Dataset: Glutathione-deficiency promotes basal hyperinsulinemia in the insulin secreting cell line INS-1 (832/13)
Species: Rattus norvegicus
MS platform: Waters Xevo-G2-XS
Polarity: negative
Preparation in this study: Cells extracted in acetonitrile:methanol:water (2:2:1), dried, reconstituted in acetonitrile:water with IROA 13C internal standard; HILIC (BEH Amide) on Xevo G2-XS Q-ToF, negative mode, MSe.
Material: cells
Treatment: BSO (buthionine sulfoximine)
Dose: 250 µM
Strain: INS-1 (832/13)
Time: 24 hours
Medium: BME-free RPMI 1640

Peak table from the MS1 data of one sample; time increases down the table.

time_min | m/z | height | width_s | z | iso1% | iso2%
5.26 | 1131.975 | 5.2e3 | 2 | - | - | -
5.27 | 642.980 | 8.2e4 | 5 | 1 | 12 | 5
5.27 | 874.974 | 3.6e4 | 4 | 1 | 20 | 11
5.27 | 1158.963 | 2.8e4 | 3 | 1 | 29 | -
5.27 | 784.973 | 1.4e4 | 2 | 1 | 18 | -
5.27 | 942.980 | 1.4e4 | 4 | - | - | -
5.27 | 143.020 | 1.2e4 | 24 | - | - | -
5.27 | 866.979 | 1.1e4 | 2 | - | - | -
5.27 | 791.977 | 1.1e4 | 3 | - | - | -
5.27 | 291.178 | 1.0e4 | 4 | - | - | -
5.27 | 907.977 | 1.0e4 | 3 | 1 | 30 | -
5.27 | 1024.980 | 9.5e3 | 4 | - | - | -
5.27 | 967.970 | 6.0e3 | 3 | - | - | -
5.27 | 1083.967 | 5.5e3 | 2 | 1 | 47 | -
5.27 | 1049.970 | 5.3e3 | 3 | 1 | 48 | -
5.27 | 941.970 | 5.1e3 | 3 | - | - | -
5.27 | 1165.969 | 5.1e3 | 1 | - | - | -
5.27 | 1064.968 | 5.0e3 | 3 | 1 | 46 | -
5.27 | 792.482 | 4.9e3 | 3 | - | - | -
5.27 | 792.972 | 3.7e4 | 4 | 1 | 17 | -
5.27 | 560.977 | 3.5e4 | 5 | 1 | 12 | 9
5.27 | 1076.964 | 3.2e4 | 3 | 1 | 25 | -
5.27 | 710.970 | 2.8e4 | 4 | 1 | 18 | 7
5.27 | 994.956 | 2.2e4 | 4 | 1 | 24 | -
5.27 | 577.003 | 1.4e4 | 5 | 1 | 16 | -
5.27 | 860.988 | 1.3e4 | 3 | - | - | -
5.27 | 750.980 | 1.2e4 | 3 | 1 | 27 | -
5.27 | 825.976 | 1.1e4 | 3 | 1 | 24 | -
5.27 | 844.965 | 1.1e4 | 4 | - | - | -
5.27 | 1144.949 | 1.1e4 | 4 | 1 | 30 | -
5.27 | 743.970 | 1.0e4 | 4 | - | - | -
5.27 | 778.970 | 9.4e3 | 5 | - | - | -
5.27 | 919.961 | 8.2e3 | 3 | - | - | -
5.27 | 818.966 | 7.5e3 | 3 | - | - | -
5.27 | 777.965 | 7.2e3 | 3 | - | - | -
5.27 | 859.967 | 6.9e3 | 3 | - | - | -
5.27 | 709.977 | 6.8e3 | 3 | - | - | -
5.27 | 900.972 | 6.4e3 | 3 | - | - | -
5.27 | 885.965 | 6.1e3 | 3 | - | - | -
5.27 | 995.957 | 5.8e3 | 3 | - | - | -
5.27 | 1000.996 | 5.6e3 | 2 | - | - | -
5.27 | 953.952 | 5.3e3 | 3 | - | - | -
5.28 | 328.984 | 1.6e4 | 8 | - | - | -
5.28 | 495.001 | 1.4e4 | 6 | - | - | -
5.28 | 1062.947 | 1.1e4 | 4 | 1 | 28 | -
5.28 | 487.020 | 1.1e4 | 3 | - | - | -
5.28 | 569.024 | 1.0e4 | 2 | - | - | -
5.28 | 330.999 | 8.1e3 | 7 | - | - | -
5.28 | 651.027 | 7.4e3 | 2 | - | - | -
5.28 | 546.959 | 6.8e3 | 6 | - | - | -
5.28 | 736.963 | 5.4e3 | 4 | - | - | -
5.28 | 852.964 | 5.0e3 | 3 | - | - | -
5.28 | 323.013 | 1.7e4 | 2 | - | - | -
5.28 | 141.291 | 1.7e4 | 4 | - | - | -
5.28 | 912.952 | 1.5e4 | 4 | 1 | 25 | -
5.28 | 405.016 | 1.3e4 | 3 | - | - | -
5.28 | 412.999 | 1.2e4 | 7 | - | - | -
5.28 | 478.973 | 9.9e3 | 7 | - | - | -
5.28 | 396.969 | 9.7e3 | 8 | - | - | -
5.28 | 837.959 | 5.9e3 | 3 | - | - | -
5.28 | 614.984 | 5.5e3 | 6 | - | - | -
5.28 | 762.961 | 5.4e3 | 6 | - | - | -
5.28 | 846.973 | 5.3e3 | 5 | - | - | -
5.29 | 241.013 | 7.5e4 | 3 | 1 | 6 | -
5.29 | 628.964 | 1.7e4 | 6 | - | - | -
5.29 | 980.943 | 8.5e3 | 4 | 1 | 28 | -
5.29 | 830.947 | 6.4e3 | 4 | - | - | -
5.29 | 770.960 | 5.4e3 | 3 | - | - | -
5.29 | 1048.936 | 5.1e3 | 3 | - | - | -
5.30 | 682.031 | 1.1e4 | 2 | - | - | -
5.30 | 483.099 | 8.2e3 | 6 | - | - | -
5.30 | 750.020 | 6.8e3 | 2 | - | - | -
5.30 | 898.936 | 5.4e3 | 5 | - | - | -
5.30 | 359.995 | 5.3e3 | 3 | - | - | -
5.31 | 436.024 | 3.7e4 | 2 | 1 | 12 | 6
5.31 | 518.025 | 2.3e4 | 2 | 1 | 14 | -
5.31 | 600.029 | 1.6e4 | 2 | - | - | -
5.31 | 586.013 | 1.4e4 | 2 | - | - | -
5.31 | 194.988 | 1.2e4 | 5 | - | - | -
5.31 | 246.981 | 1.1e4 | 13 | - | - | -
5.31 | 668.016 | 1.1e4 | 2 | - | - | -
5.31 | 272.018 | 1.1e4 | 2 | - | - | -
5.31 | 360.127 | 6.3e3 | 3 | - | - | -
5.31 | 654.001 | 6.0e3 | 2 | - | - | -
5.31 | 319.094 | 3.5e4 | 4 | 1 | 13 | 6
5.31 | 354.020 | 3.0e4 | 2 | 1 | 10 | -
5.31 | 422.008 | 2.6e4 | 2 | - | - | -
5.31 | 504.010 | 2.0e4 | 2 | - | - | -
5.31 | 340.006 | 1.8e4 | 2 | - | - | -
5.31 | 407.991 | 9.1e3 | 2 | - | - | -
5.31 | 489.995 | 7.9e3 | 2 | - | - | -
5.31 | 571.997 | 7.0e3 | 2 | - | - | -
5.31 | 211.075 | 5.9e3 | 5 | - | - | -
5.31 | 401.098 | 5.9e3 | 6 | - | - | -
5.32 | 190.014 | 5.6e4 | 2 | 1 | 5 | -
5.32 | 175.999 | 2.2e4 | 2 | - | - | -
5.32 | 112.984 | 1.1e4 | 5 | - | - | -
5.32 | 368.092 | 8.0e3 | 2 | - | - | -
5.32 | 221.031 | 6.6e3 | 6 | - | - | -
5.32 | 258.003 | 5.6e3 | 2 | - | - | -
